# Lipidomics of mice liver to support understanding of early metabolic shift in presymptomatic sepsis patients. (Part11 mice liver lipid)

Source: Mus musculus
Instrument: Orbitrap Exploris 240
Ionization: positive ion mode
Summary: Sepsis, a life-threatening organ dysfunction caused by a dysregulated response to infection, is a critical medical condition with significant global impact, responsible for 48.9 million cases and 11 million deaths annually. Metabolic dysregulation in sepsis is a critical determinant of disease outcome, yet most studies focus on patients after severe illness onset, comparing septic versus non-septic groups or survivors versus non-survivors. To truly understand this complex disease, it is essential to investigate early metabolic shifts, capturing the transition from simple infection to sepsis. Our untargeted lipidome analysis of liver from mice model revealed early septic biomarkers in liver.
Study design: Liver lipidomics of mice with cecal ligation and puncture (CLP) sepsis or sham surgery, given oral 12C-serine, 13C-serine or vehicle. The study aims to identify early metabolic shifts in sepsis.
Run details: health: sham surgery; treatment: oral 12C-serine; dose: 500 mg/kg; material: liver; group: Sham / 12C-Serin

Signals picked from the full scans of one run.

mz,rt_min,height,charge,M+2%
1006.243,10.05,4.8e5,-,-
749.592,10.05,4.4e5,-,-
929.250,10.05,3.5e5,-,-
1002.246,10.06,1.6e6,1,83
807.075,10.06,7.0e5,2,-
868.546,10.06,6.1e5,-,-
1020.538,10.06,3.9e5,-,-
945.577,10.07,1.0e6,-,-
927.252,10.07,7.2e5,-,-
849.620,10.07,5.1e5,-,-
902.569,10.07,4.1e5,-,-
768.554,10.09,3.7e6,1,14
412.778,10.09,1.6e6,2,-
866.543,10.09,1.2e6,-,-
970.555,10.09,1.1e6,-,-
967.211,10.09,6.3e5,-,-
763.236,10.09,4.8e5,-,-
1224.376,10.10,1.7e6,2,-
1202.381,10.10,1.1e6,2,-
748.587,10.10,1.1e6,-,-
874.066,10.10,9.4e5,2,-
788.511,10.10,9.2e5,-,-
1248.368,10.10,6.4e5,2,-
944.564,10.10,6.4e5,-,-
855.574,10.10,6.3e5,-,-
1241.859,10.10,5.7e5,-,-
1264.355,10.10,5.5e5,-,-
848.059,10.10,5.0e5,-,-
835.556,10.10,4.3e5,-,-
227.449,10.10,3.7e5,-,-
797.591,10.11,2.8e6,2,-
876.570,10.11,2.3e6,1,13
719.540,10.11,2.0e6,-,-
1190.390,10.11,1.8e6,2,-
942.559,10.11,1.3e6,-,-
1232.364,10.11,9.0e5,1,-
892.545,10.11,6.9e5,-,-
1192.387,10.11,5.9e5,-,-
860.522,10.11,4.4e5,-,-
1237.375,10.11,3.2e5,-,-
809.084,10.12,3.1e6,-,-
870.552,10.12,2.7e6,1,24
826.557,10.12,2.2e6,1,-
1198.374,10.12,1.5e6,2,-
818.609,10.12,1.5e6,1,-
840.069,10.12,1.3e6,2,-
938.539,10.12,9.6e5,-,-
1241.351,10.12,8.2e5,-,-
1044.295,10.12,6.5e5,-,-
1233.869,10.12,5.5e5,-,-
794.606,10.12,5.5e5,-,-
845.653,10.12,5.4e5,-,-
830.642,10.12,4.1e5,-,-
526.432,10.12,3.9e5,-,-
227.453,10.12,3.4e5,-,-
805.575,10.13,2.6e6,2,-
989.240,10.13,1.7e6,1,-
203.086,10.13,1.4e6,-,-
1191.888,10.13,1.2e6,-,-
906.549,10.13,8.5e5,1,-
1263.352,10.13,7.4e5,2,-
1239.370,10.13,6.0e5,2,-
968.215,10.13,6.0e5,-,-
1266.854,10.13,5.8e5,-,-
871.050,10.13,4.5e5,-,-
740.518,10.13,4.0e5,-,-
785.590,10.13,3.8e5,-,-
1006.527,10.13,3.7e5,-,-
831.574,10.13,3.3e5,-,-
1040.302,10.14,1.2e6,1,-
943.565,10.14,8.7e5,-,-
969.208,10.14,6.6e5,-,-
720.545,10.14,5.7e5,-,-
1000.515,10.14,5.2e5,-,-
1214.883,10.14,5.2e5,-,-
836.052,10.14,4.0e5,-,-
477.756,10.14,3.7e5,-,-
873.559,10.15,1.1e6,-,-
1026.281,10.15,1.1e6,1,87
810.086,10.15,8.5e5,-,-
854.575,10.15,6.2e5,-,-
1011.250,10.15,5.4e5,-,-
1012.267,10.16,3.1e6,1,106
1191.388,10.16,2.1e6,-,-
839.570,10.16,1.3e6,-,-
1232.870,10.16,1.3e6,-,-
1201.378,10.16,1.2e6,2,-
893.560,10.16,9.2e5,1,-
848.558,10.16,6.3e5,-,-
971.560,10.16,6.2e5,-,-
834.552,10.16,4.1e5,-,-
988.236,10.17,3.9e6,-,-
1015.269,10.17,1.7e6,1,-
1042.296,10.17,1.3e6,1,-
859.691,10.17,1.0e6,1,-
841.583,10.17,4.3e5,2,-
939.542,10.18,6.3e5,-,-
702.214,10.18,3.4e5,-,-
834.599,10.19,2.2e6,-,-
1005.168,10.19,1.4e6,1,74
1029.282,10.19,6.3e5,-,-
991.192,10.19,5.3e5,-,-
867.541,10.19,5.0e5,-,-
990.189,10.19,4.4e5,-,-
850.573,10.19,4.3e5,-,-
658.540,10.21,1.8e6,1,-
570.456,10.21,3.0e5,-,-
844.652,10.22,6.3e5,-,-
835.604,10.23,1.1e6,-,-
1009.163,10.23,4.6e5,-,-
1044.279,10.23,3.4e5,-,-
1050.203,10.24,1.0e6,1,-
1031.278,10.24,3.2e5,-,-
1400.077,10.24,3.0e5,-,-
896.566,10.24,2.7e5,-,-
796.583,10.25,6.8e5,-,-
1089.248,10.25,4.0e5,1,31
629.454,10.26,2.8e6,1,13
663.496,10.26,1.3e6,1,-
636.556,10.26,1.2e6,1,-
679.471,10.26,1.1e6,-,-
728.230,10.26,5.9e5,-,-
650.572,10.26,5.4e5,1,-
613.480,10.27,3.1e6,1,13
1100.266,10.28,2.5e6,1,94
1086.250,10.28,6.4e5,1,-
729.229,10.28,4.5e5,1,-
1071.218,10.28,3.8e5,-,-
1072.233,10.29,2.3e6,1,91
686.572,10.29,6.6e5,1,-
282.905,10.32,3.2e5,-,-
214.918,10.32,3.1e5,-,-
1134.200,10.35,5.9e5,-,-
802.284,10.36,1.9e6,1,60
840.171,10.36,8.0e5,1,-
762.235,10.36,6.7e5,1,-
1133.200,10.36,5.1e5,-,-
955.282,10.37,8.2e5,-,-
957.280,10.37,4.3e5,-,-
389.397,10.37,3.3e5,-,-
1148.215,10.37,3.0e5,-,-
1104.170,10.38,1.6e6,-,-
816.299,10.38,3.9e5,1,-
969.299,10.38,3.8e5,-,-
868.248,10.38,3.6e5,-,-
637.481,10.38,3.3e5,-,-
855.149,10.39,3.0e6,1,68
1105.171,10.39,1.8e6,1,66
982.313,10.39,9.9e5,1,63
526.432,10.39,3.3e5,-,-
877.268,10.40,3.7e6,1,40
1160.232,10.40,1.0e6,1,99
761.239,10.40,8.1e5,-,-
834.116,10.40,5.6e5,-,-
860.236,10.41,2.3e6,1,-
890.283,10.41,1.8e6,1,70
821.191,10.41,1.5e6,1,-
954.279,10.41,9.6e5,-,-
371.241,10.41,8.6e5,-,-
848.235,10.41,5.5e5,-,-
876.266,10.42,3.8e6,-,-
227.452,10.42,5.9e5,-,-
848.616,10.43,3.9e6,-,-
841.643,10.43,1.9e6,-,-
684.556,10.43,7.1e5,-,-
1054.424,10.43,6.5e5,-,-
719.578,10.43,5.5e5,-,-
1025.301,10.44,2.5e6,-,-
866.249,10.44,2.5e6,1,-
927.251,10.44,2.0e6,1,-
360.029,10.44,1.4e6,-,-
760.237,10.44,1.1e6,-,-
806.504,10.45,2.6e6,-,-
1172.303,10.45,9.9e5,-,-
1033.314,10.45,8.1e5,-,-
249.568,10.45,7.9e5,-,-
227.022,10.45,7.3e5,-,-
281.051,10.45,6.0e5,-,-
820.193,10.47,3.5e6,-,-
849.620,10.47,2.1e6,1,-
842.646,10.47,1.2e6,-,-
718.575,10.47,1.2e6,-,-
788.532,10.47,1.1e6,-,-
429.089,10.47,9.6e5,-,-
786.553,10.47,9.6e5,-,-
786.648,10.47,8.0e5,-,-
813.521,10.47,7.8e5,-,-
250.325,10.47,6.8e5,-,-
299.062,10.48,3.8e6,1,-
774.601,10.48,2.9e6,1,-
203.086,10.48,2.9e6,-,-
744.553,10.48,2.6e6,-,-
1023.215,10.48,1.7e6,-,-
852.506,10.48,1.5e6,1,-
1013.305,10.48,1.4e6,-,-
874.487,10.48,1.3e6,-,-
249.576,10.48,1.2e6,-,-
283.030,10.48,9.3e5,-,-
999.399,10.49,4.0e6,1,-
355.070,10.49,3.1e6,-,-
